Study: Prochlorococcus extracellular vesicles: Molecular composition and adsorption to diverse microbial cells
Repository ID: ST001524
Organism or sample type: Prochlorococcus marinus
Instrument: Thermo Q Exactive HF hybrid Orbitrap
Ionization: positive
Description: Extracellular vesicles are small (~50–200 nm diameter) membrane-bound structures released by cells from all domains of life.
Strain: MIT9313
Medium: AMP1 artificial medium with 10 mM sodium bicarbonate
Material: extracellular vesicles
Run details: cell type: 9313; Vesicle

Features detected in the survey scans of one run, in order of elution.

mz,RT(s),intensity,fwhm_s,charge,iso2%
527.159,815,6.8e4,21,-,-
723.099,815,4.2e4,7,-,-
102.075,816,4.5e4,61,-,-
142.123,816,4.0e4,7,-,-
113.046,816,3.8e4,40,-,-
806.792,816,3.7e4,28,-,-
124.076,818,4.1e4,64,-,-
88.087,819,1.4e5,47,-,-
353.921,819,1.2e5,89,-,-
339.345,819,5.9e4,200,-,-
433.887,820,2.3e5,90,-,-
157.108,820,1.8e5,48,-,-
558.789,820,7.9e4,91,-,-
260.958,820,7.8e4,154,-,-
143.154,821,3.8e4,48,-,-
98.985,822,3.4e5,83,-,-
654.788,823,5.4e4,10,-,-
588.869,825,4.5e4,68,-,-
656.766,826,1.3e5,93,-,-
507.919,826,1.0e5,56,-,-
632.821,826,6.3e4,62,-,-
514.860,826,4.7e4,99,-,-
332.885,827,8.2e4,120,-,-
256.928,827,5.2e4,46,-,-
497.867,828,1.8e5,164,-,-
399.890,828,1.6e5,183,-,-
409.941,828,9.0e4,30,-,-
531.864,828,4.7e4,78,-,-
319.989,828,4.2e4,21,-,-
512.862,829,3.2e5,137,-,-
196.961,829,2.9e5,66,-,-
294.938,829,1.1e5,49,-,-
311.964,829,7.9e4,47,-,-
708.815,829,6.7e4,115,-,-
447.347,829,4.0e4,58,-,-
164.128,832,1.3e5,27,-,-
703.872,834,4.4e4,57,-,-
336.326,834,3.9e4,32,-,-
610.837,835,1.7e5,148,-,-
392.915,835,1.1e5,59,-,-
218.943,835,8.5e4,79,-,-
605.895,835,6.8e4,82,-,-
490.892,835,6.6e4,34,-,-
417.889,835,4.2e4,66,-,-
316.907,836,4.6e5,150,1,-
513.863,836,4.0e4,81,-,-
401.898,836,3.9e4,21,-,-
144.081,837,4.2e4,21,-,-
113.060,837,3.8e4,12,-,-
192.138,837,3.7e4,15,-,-
117.086,838,6.1e4,32,-,-
103.132,838,4.6e4,73,-,-
220.170,838,4.4e4,31,-,-
142.119,839,6.8e4,19,-,-
144.113,839,6.8e4,44,-,-
418.886,839,3.8e4,16,-,-
621.785,840,3.9e4,39,-,-
282.973,841,1.8e5,170,-,-
232.119,841,3.8e4,21,-,-
774.724,843,5.8e4,46,-,-
401.887,843,4.3e4,7,-,-
599.802,844,5.9e4,72,-,-
162.981,844,4.2e4,62,-,-
160.133,844,3.9e4,42,-,-
277.968,845,1.3e5,157,-,-
654.778,845,6.5e4,44,-,-
260.002,845,6.2e4,8,-,-
300.975,846,5.0e5,8,-,-
116.011,846,3.8e5,34,-,-
316.952,846,1.3e5,9,-,-
379.905,846,9.7e4,15,-,-
213.988,846,8.1e4,41,-,-
359.921,846,7.9e4,6,-,-
458.837,846,6.5e4,14,-,-
328.982,846,4.8e4,8,-,-
216.086,846,4.3e4,29,-,-
120.966,846,4.2e4,66,-,-
146.118,846,3.8e4,62,-,-
244.025,847,3.0e5,8,-,-
302.971,847,8.2e4,9,-,-
246.021,847,5.0e4,7,-,-
183.965,847,4.4e4,7,-,-
277.199,847,3.9e4,22,-,-
279.019,847,3.8e4,22,-,-
356.941,847,3.8e4,28,-,-
259.948,848,4.0e4,8,-,-
161.993,849,5.8e4,96,-,-
754.729,849,5.6e4,71,-,-
153.102,849,3.8e4,21,-,-
119.082,851,5.4e5,8,-,-
247.034,853,5.2e4,214,-,-
259.957,854,5.4e5,174,-,-
528.839,854,1.9e5,173,-,-
208.133,854,5.4e4,109,-,-
113.060,854,4.1e4,24,-,-
317.965,855,6.0e4,174,-,-
806.792,855,4.2e4,33,-,-
375.944,856,8.4e4,127,-,-
473.958,856,7.1e4,64,-,-
184.996,856,3.9e4,113,-,-
114.103,857,1.8e5,153,-,-
142.123,857,3.7e4,17,-,-
430.862,858,5.0e5,171,-,-
626.816,858,8.5e4,98,-,-
306.030,858,5.6e4,146,-,-
324.963,858,4.0e4,8,-,-
361.936,858,3.9e4,23,-,-
538.164,858,3.8e4,32,-,-
261.954,859,8.6e4,165,-,-
798.693,859,4.8e4,23,-,-
480.880,859,3.9e4,41,-,-
576.786,859,3.8e4,20,-,-
292.014,860,5.4e5,182,-,-
318.904,860,7.4e4,105,-,-
338.890,860,6.1e4,179,-,-
195.088,860,4.1e4,23,-,-
210.112,860,3.9e4,24,-,-
251.991,861,7.6e4,177,-,-
101.091,861,7.4e4,33,-,-
477.913,861,3.8e4,16,-,-
319.989,862,4.1e4,22,-,-
171.124,863,7.5e4,38,-,-
183.124,864,5.1e4,53,-,-
169.097,864,4.2e4,122,-,-
172.153,864,3.8e4,38,-,-
275.935,865,2.3e5,178,-,-
684.256,865,2.1e5,22,1,-
654.783,865,7.5e4,25,-,-
93.022,866,4.4e4,60,-,-
338.342,869,2.2e5,211,-,-
268.014,870,3.7e5,183,-,-
471.889,870,6.4e4,167,-,-
377.960,871,9.7e4,129,-,-
221.128,871,6.8e4,27,-,-
139.050,871,3.9e4,10,-,-
474.824,872,4.1e4,48,-,-
158.129,873,3.8e4,23,-,-
226.023,874,1.9e5,252,-,-
318.994,875,1.5e5,172,-,-
222.018,875,1.0e5,215,-,-
313.996,875,7.7e4,112,-,-
599.802,875,4.7e4,36,-,-
92.037,875,4.0e4,29,-,-
218.930,876,1.3e5,150,-,-
162.981,876,3.8e4,29,-,-
179.991,877,3.8e4,10,-,-
303.985,880,5.9e4,141,-,-
99.069,880,3.7e4,24,-,-
84.058,882,4.3e4,49,-,-
319.989,882,3.9e4,15,-,-
144.081,885,5.3e4,27,-,-
85.051,886,4.4e4,209,-,-
245.186,886,4.3e4,17,-,-
153.102,886,4.2e4,131,-,-
415.212,887,3.8e4,33,-,-
117.103,888,5.0e4,119,-,-
124.076,888,3.9e4,67,-,-
142.123,890,4.0e4,18,-,-
163.075,890,4.0e4,43,-,-
279.983,891,5.6e4,131,-,-
216.086,891,5.4e4,53,-,-
90.056,891,5.0e4,343,-,-
139.050,891,3.8e4,7,-,-
113.046,891,3.8e4,12,-,-
223.977,893,8.4e4,136,-,-
104.082,893,3.7e4,27,-,-
151.087,894,6.8e4,191,-,-
121.076,894,4.7e4,26,-,-
195.088,894,4.2e4,34,-,-
172.153,894,4.0e4,53,-,-
225.196,894,3.9e4,18,-,-
576.786,895,6.1e4,86,-,-
259.255,895,4.9e4,68,-,-
244.210,895,3.7e4,10,-,-
392.915,896,4.6e4,23,-,-
323.967,896,4.5e4,83,-,-
186.222,896,3.9e4,12,-,-
205.109,896,3.8e4,14,-,-
222.012,898,5.4e4,164,-,-
449.147,898,4.0e4,20,-,-
212.164,899,5.6e4,191,-,-
187.098,899,4.0e4,56,-,-
312.041,899,4.4e5,139,-,-
318.112,899,5.6e4,30,-,-
194.104,899,4.7e4,125,-,-
654.785,900,9.8e4,34,-,-
480.880,900,3.9e4,13,-,-
437.868,901,1.0e5,149,-,-
698.747,901,4.4e4,28,-,-
285.030,901,4.2e4,72,-,-
122.097,901,3.9e4,49,-,-
246.038,902,8.7e4,214,-,-
180.113,902,4.0e4,39,-,-
170.140,903,9.4e4,45,-,-
164.093,903,7.4e4,146,-,-
104.082,903,4.0e4,18,-,-
165.077,904,6.3e4,100,-,-
169.108,904,5.0e4,203,-,-
162.981,904,4.1e4,36,-,-
180.159,904,3.8e4,50,-,-
